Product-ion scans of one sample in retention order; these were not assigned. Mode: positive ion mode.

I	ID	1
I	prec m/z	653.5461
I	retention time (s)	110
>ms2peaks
59.062|10
184.073|1
195.039|1
217.011|1
459.229|1
459.307|3
515.379|6
515.401|6
522.360|1
544.350|3
593.370|2
595.379|2
636.388|3
653.545|100

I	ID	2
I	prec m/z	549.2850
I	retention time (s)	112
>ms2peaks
59.062|13
184.074|11
185.076|4
195.041|1
229.008|1
355.277|2
355.305|1
419.345|1
435.170|3
489.241|1
489.262|1
490.252|4
531.444|1
549.292|100

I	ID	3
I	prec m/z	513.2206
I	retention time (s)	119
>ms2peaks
104.106|3
148.887|3
184.072|11
185.081|4
186.078|5
195.033|2
232.985|15
250.996|4
319.195|15
453.293|6
457.152|81
478.389|3
496.407|7
513.221|100

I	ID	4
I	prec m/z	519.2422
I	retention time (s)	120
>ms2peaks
105.110|4
217.017|39
238.999|96
239.021|11
243.173|4
325.212|93
337.240|4
401.205|12
459.215|9
459.248|14
460.226|4
460.249|20
501.387|8
519.247|100

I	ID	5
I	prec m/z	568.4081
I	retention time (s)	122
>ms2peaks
104.107|3
184.073|12
492.345|7
510.356|100
568.407|11

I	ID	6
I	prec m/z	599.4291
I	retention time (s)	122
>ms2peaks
59.062|36
184.075|18
195.041|13
219.171|15
319.196|100
421.385|14
470.226|30
492.346|13
510.372|22
512.358|34
532.337|12
546.474|14
564.475|18
582.470|24

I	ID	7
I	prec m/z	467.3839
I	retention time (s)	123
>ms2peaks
59.063|36
279.245|5
280.234|5
280.250|5
324.279|3
404.362|38
414.344|13
414.376|5
431.348|5
432.356|23
432.376|4
450.340|3
450.364|12
467.385|100

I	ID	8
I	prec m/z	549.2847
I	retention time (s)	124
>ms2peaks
59.062|39
104.109|43
105.112|8
125.000|11
184.074|100
185.076|27
195.040|16
355.273|8
489.327|10
490.242|84
493.275|8
506.300|10
531.365|38
531.393|10

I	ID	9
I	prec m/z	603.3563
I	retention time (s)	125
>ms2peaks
59.063|2
116.968|11
134.978|2
195.036|100
409.330|22
532.355|2
543.396|3
603.363|31

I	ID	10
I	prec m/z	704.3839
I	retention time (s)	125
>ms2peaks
184.074|11
492.342|7
510.356|100
704.389|18

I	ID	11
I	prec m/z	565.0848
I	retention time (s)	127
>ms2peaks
116.969|3
195.035|26
268.950|2
310.996|5
329.009|12
353.048|2
371.054|100
565.084|6

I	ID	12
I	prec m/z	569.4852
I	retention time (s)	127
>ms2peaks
104.109|3
184.072|21
185.076|4
375.306|6
455.138|4
493.346|5
509.293|3
510.355|12
511.208|4
511.360|100
552.458|3
569.486|5

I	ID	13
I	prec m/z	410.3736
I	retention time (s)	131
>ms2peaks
59.063|59
100.111|2
113.134|4
115.077|4
133.089|2
149.023|53
167.032|4
261.143|4
339.242|2
351.985|4
369.210|4
375.327|5
393.229|16
410.374|100

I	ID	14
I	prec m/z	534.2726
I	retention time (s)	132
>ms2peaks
245.001|7
321.030|7
335.177|2
377.087|18
433.155|100
475.271|2
478.200|2
489.239|5
517.387|2
534.273|56

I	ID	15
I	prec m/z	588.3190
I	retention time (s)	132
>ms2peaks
83.086|1
100.112|17
244.998|1
321.025|1
377.091|5
433.155|35
489.218|1
571.443|1
588.323|100

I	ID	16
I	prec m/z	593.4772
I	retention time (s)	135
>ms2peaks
195.035|4
277.216|3
279.229|5
455.137|7
462.371|4
477.121|7
511.198|21
533.347|3
540.453|3
557.458|5
558.461|30
575.464|17
576.468|17
593.472|100

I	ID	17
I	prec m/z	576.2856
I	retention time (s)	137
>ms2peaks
88.077|13
321.026|3
377.091|9
377.105|5
412.184|7
433.158|50
454.190|3
540.445|3
541.424|5
558.442|4
558.469|21
559.311|13
559.378|3
576.285|100

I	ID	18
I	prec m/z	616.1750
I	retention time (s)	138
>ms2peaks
335.216|2
336.229|1
337.235|2
338.234|1
498.144|1
543.137|1
556.433|1
557.163|13
563.488|1
580.492|1
581.487|1
616.175|100

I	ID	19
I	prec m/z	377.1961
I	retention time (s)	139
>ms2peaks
98.976|3
147.022|3
195.034|3
195.051|3
243.011|2
256.963|44
295.192|27
313.200|3
316.988|4
317.021|4
317.185|19
321.016|3
342.312|2
377.200|100

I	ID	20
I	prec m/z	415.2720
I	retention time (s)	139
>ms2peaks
295.196|100
296.200|2
313.207|14
355.218|25
373.224|2

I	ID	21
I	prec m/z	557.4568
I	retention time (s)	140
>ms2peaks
301.210|100
357.065|4
372.104|4
437.120|6
437.214|26
453.209|15
471.239|4
497.151|4
497.254|8
499.298|7
521.353|4
540.157|10
540.428|7
557.452|95

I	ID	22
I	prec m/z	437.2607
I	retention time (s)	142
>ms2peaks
59.063|11
256.967|5
295.194|39
313.207|7
336.242|3
355.213|10
377.197|100
379.202|2
393.144|3
395.197|4
395.223|4
396.242|3
419.351|6
437.261|19

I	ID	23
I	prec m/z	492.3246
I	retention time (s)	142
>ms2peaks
163.018|11
251.046|43
251.202|17
307.102|12
307.112|29
339.278|9
363.172|97
409.019|9
419.235|65
439.355|23
439.377|7
457.375|35
475.290|100
475.377|50

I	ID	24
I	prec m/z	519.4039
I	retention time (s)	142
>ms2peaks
262.990|6
295.196|10
295.207|17
301.210|21
321.237|7
389.336|10
434.160|34
459.198|61
459.226|10
460.255|14
502.210|9
502.221|9
502.392|6
519.405|100

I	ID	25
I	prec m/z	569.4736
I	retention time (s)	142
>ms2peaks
184.068|20
317.275|15
325.071|10
375.299|35
466.234|49
498.448|19
509.294|34
509.319|35
511.374|48
524.359|62
534.472|100
551.462|22
552.468|54
569.467|62

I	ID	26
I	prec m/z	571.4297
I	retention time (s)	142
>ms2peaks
177.109|3
195.038|7
217.018|9
281.244|5
314.989|25
377.283|16
453.180|7
511.156|6
511.202|100
511.304|11
511.335|7
513.292|4
513.331|4
529.236|4

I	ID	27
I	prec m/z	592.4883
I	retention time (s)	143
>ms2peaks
261.223|4
277.218|6
279.230|19
311.215|4
339.244|5
389.337|7
445.334|4
461.347|4
461.381|5
521.427|7
532.271|5
539.442|13
557.456|100
575.468|64

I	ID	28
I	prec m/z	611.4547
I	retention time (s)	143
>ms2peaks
279.233|17
280.236|18
295.198|24
313.209|9
390.345|7
404.378|13
524.377|22
524.416|9
540.446|9
551.441|25
558.453|18
558.479|13
576.469|100
594.480|61

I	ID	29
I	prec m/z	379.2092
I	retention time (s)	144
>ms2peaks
149.022|41
154.929|12
214.955|86
217.016|100
249.053|55
249.081|7
256.961|11
258.940|23
258.976|30
280.095|93
319.016|41
379.205|37

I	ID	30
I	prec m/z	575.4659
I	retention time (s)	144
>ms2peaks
279.234|13
303.225|8
323.283|4
381.189|11
389.332|13
411.188|12
441.372|5
453.179|6
515.344|14
539.436|10
546.338|10
557.444|21
557.465|24
575.471|100

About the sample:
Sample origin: Homo sapiens
Material: blood plasma
Clinical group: treatment-resistant depression
Method: QTOF positive mode
Treatment: electroconvulsive therapy
Time: about 3 weeks, before tenth ECT
Project: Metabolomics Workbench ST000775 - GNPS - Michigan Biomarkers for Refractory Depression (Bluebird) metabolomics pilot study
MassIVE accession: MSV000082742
